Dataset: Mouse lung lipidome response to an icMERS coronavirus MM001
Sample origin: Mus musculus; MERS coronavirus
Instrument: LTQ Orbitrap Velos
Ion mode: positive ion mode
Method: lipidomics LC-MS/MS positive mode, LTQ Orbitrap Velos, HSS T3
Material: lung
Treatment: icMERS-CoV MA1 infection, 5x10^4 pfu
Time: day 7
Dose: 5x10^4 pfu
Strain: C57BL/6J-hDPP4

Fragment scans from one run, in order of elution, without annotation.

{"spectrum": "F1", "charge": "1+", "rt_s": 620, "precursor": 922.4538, "MZ": [101.0598, 111.0441, 115.0754, 129.0546, 169.0858, 183.1014, 187.0962, 201.1117, 227.1274, 287.1488], "ab": [999, 535, 226, 208, 288, 229, 395, 179, 162, 571]}

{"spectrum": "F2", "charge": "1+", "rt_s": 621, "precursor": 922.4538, "MZ": [287.2336, 473.3131, 501.4537, 645.5223, 659.4324, 687.5327, 787.5687, 845.6671, 887.5787, 905.5981], "ab": [98, 177, 91, 72, 326, 92, 106, 210, 999, 80]}

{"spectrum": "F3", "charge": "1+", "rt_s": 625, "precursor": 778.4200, "MZ": [301.2057, 315.2002, 501.3347, 515.3893, 629.4579, 643.4628, 700.8781, 701.5178, 760.3386, 761.5109], "ab": [327, 410, 999, 354, 78, 69, 56, 851, 53, 833]}

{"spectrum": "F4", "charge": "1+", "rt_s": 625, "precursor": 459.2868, "MZ": [123.0421, 133.0859, 151.9363, 300.8363, 318.8403, 337.8163, 343.1313, 357.1463, 403.2054, 423.2130], "ab": [248, 396, 213, 215, 226, 238, 542, 401, 666, 999]}

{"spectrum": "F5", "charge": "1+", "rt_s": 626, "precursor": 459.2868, "MZ": [371.2010, 385.3782, 399.0466, 400.1101, 403.2702, 415.2845, 423.3008, 424.3239, 441.3705, 442.3397], "ab": [76, 73, 152, 116, 265, 95, 999, 220, 609, 406]}

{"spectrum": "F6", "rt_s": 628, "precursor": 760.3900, "MZ": [111.0441, 129.0546, 149.0448, 183.1012, 184.0732, 187.0961, 201.1117, 202.1152, 323.1393, 324.1427], "ab": [879, 778, 360, 388, 330, 495, 999, 504, 606, 635]}

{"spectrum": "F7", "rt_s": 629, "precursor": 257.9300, "MZ": [90.0586, 98.9757, 109.1024, 113.0598, 169.1239, 170.9582, 201.0189, 223.1332, 240.0984, 257.9327], "ab": [67, 205, 66, 125, 67, 60, 70, 83, 120, 999]}

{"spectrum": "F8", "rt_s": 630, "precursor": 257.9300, "MZ": [180.0976, 188.2250, 198.1428, 199.0289, 213.2411, 222.2090, 229.0481, 239.2627, 240.2851, 241.2545], "ab": [58, 48, 137, 85, 133, 56, 54, 106, 503, 999]}

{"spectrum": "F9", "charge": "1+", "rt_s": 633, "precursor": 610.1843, "MZ": [149.0446, 221.0838, 239.0945, 281.0508, 285.0094, 299.0614, 355.0695, 400.9840, 415.0363, 418.9946], "ab": [199, 320, 153, 167, 347, 222, 999, 130, 97, 77]}

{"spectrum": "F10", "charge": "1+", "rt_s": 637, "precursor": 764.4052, "MZ": [287.2032, 301.2509, 315.2818, 487.3213, 501.3254, 629.4240, 687.5594, 746.5841, 747.4926, 755.8434], "ab": [79, 478, 137, 526, 893, 106, 999, 151, 290, 72]}

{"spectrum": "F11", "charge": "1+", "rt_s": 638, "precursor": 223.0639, "MZ": [123.1174, 147.0992, 163.1062, 165.2146, 177.0712, 195.1586, 205.2403, 207.0731, 207.8762, 209.0862], "ab": [20, 27, 22, 32, 181, 37, 150, 999, 22, 57]}

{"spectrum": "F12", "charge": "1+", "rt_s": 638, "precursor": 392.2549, "MZ": [207.1125, 208.1159, 308.1966, 309.2001, 375.2469], "ab": [35, 31, 306, 999, 529]}

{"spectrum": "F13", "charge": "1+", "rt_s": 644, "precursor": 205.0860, "MZ": [109.1308, 145.0980, 147.0620, 149.0935, 158.9991, 161.1947, 163.1955, 164.0940, 187.0978, 189.1646], "ab": [405, 516, 535, 999, 329, 342, 377, 970, 625, 150]}

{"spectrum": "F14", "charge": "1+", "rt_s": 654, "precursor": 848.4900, "MZ": [401.3463, 402.2836, 403.2952, 602.4600, 603.5580, 730.5488, 731.5215, 802.7623, 803.6049, 813.5715], "ab": [79, 83, 77, 109, 129, 78, 230, 113, 999, 87]}

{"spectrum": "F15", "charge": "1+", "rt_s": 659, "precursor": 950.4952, "MZ": [287.1527, 301.2284, 487.3515, 501.3504, 673.4426, 687.4487, 801.5175, 815.6030, 873.5966, 933.5601], "ab": [133, 325, 621, 366, 533, 999, 82, 236, 900, 128]}

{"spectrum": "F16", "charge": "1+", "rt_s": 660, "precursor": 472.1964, "MZ": [329.3287, 386.3025, 387.2128, 409.3436, 412.3161, 414.3643, 427.3494, 431.1700, 454.3825, 455.3846], "ab": [134, 232, 130, 271, 154, 210, 310, 144, 366, 999]}

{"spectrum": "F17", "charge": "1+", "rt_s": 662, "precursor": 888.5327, "MZ": [401.2883, 729.5956, 759.7345, 801.4938, 844.4752, 853.5010, 870.6111, 871.2944, 871.9131, 879.7717], "ab": [172, 135, 157, 999, 160, 207, 283, 225, 382, 189]}

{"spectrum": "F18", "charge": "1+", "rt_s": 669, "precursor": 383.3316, "MZ": [165.1696, 201.1340, 247.2912, 255.1780, 311.1183, 320.2985, 323.2341, 329.2220, 365.2713, 366.3856], "ab": [126, 157, 248, 449, 123, 491, 141, 124, 999, 244]}

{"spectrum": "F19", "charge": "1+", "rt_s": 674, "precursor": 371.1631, "MZ": [111.0698, 129.1385, 147.1018, 241.1671, 259.1720, 311.2598, 313.3241, 353.3005, 354.4021, 355.1162], "ab": [114, 265, 303, 279, 999, 126, 155, 919, 174, 841]}

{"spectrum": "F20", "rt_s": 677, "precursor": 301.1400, "MZ": [101.0600, 109.1016, 111.0438, 115.0758, 121.1015, 231.1732, 240.2321, 255.2106, 283.2043, 301.1413], "ab": [60, 22, 40, 31, 22, 20, 999, 40, 69, 701]}

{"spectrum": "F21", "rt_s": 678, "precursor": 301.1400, "MZ": [137.1439, 206.7917, 241.2317, 243.2814, 245.2642, 255.2790, 256.2505, 283.2690, 284.3462, 292.2784], "ab": [87, 82, 301, 74, 157, 184, 79, 999, 170, 77]}

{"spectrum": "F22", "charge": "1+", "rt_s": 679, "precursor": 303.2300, "MZ": [187.2205, 201.1197, 219.2109, 243.2780, 247.2707, 257.2520, 261.2273, 267.3317, 285.2754, 286.2264], "ab": [64, 112, 49, 70, 61, 87, 50, 259, 999, 61]}

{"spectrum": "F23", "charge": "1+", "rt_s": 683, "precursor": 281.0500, "MZ": [149.1776, 151.1436, 205.2034, 206.1504, 207.1007, 221.2263, 235.2501, 253.2893, 263.2358, 264.2995], "ab": [106, 66, 151, 164, 382, 159, 99, 74, 999, 93]}

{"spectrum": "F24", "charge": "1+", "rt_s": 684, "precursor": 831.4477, "MZ": [629.0012, 699.7675, 713.3914, 746.4150, 751.7704, 771.4780, 787.1285, 813.5786, 814.5352, 831.4409], "ab": [62, 68, 97, 77, 81, 61, 76, 315, 449, 999]}

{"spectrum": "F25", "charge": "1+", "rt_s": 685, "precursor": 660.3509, "MZ": [191.1555, 475.3121, 493.3093, 494.0200, 507.4413, 531.3367, 549.3931, 625.4106, 642.4781, 643.4272], "ab": [49, 167, 731, 31, 29, 50, 122, 147, 74, 999]}

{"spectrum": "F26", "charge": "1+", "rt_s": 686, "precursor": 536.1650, "MZ": [149.0447, 167.0553, 221.0839, 223.0629, 281.0510, 299.0615, 341.0179, 344.9760, 359.0281, 415.0365], "ab": [706, 155, 150, 92, 772, 999, 92, 363, 146, 200]}

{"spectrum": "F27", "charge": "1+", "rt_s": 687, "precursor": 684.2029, "MZ": [149.0449, 221.0839, 225.0424, 239.0947, 285.0099, 299.0615, 341.0177, 355.0697, 359.0280, 429.0880], "ab": [301, 395, 299, 157, 182, 162, 607, 633, 999, 372]}

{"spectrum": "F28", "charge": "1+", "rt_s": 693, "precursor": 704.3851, "MZ": [241.1189, 255.1542, 301.1241, 387.2101, 427.3122, 441.2836, 487.3393, 627.4257, 633.4164, 687.5472], "ab": [386, 216, 467, 234, 212, 697, 999, 624, 226, 294]}

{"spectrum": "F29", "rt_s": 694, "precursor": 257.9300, "MZ": [113.0598, 120.9652, 130.8251, 133.9811, 138.9282, 223.1322, 244.1846, 255.9999, 257.9326], "ab": [42, 34, 24, 32, 28, 44, 26, 27, 999]}

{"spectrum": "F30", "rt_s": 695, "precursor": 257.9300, "MZ": [181.1151, 197.1200, 198.2220, 201.1818, 212.1550, 216.0979, 217.1395, 223.1066, 240.2552, 241.1181], "ab": [58, 80, 78, 52, 70, 85, 51, 86, 566, 999]}
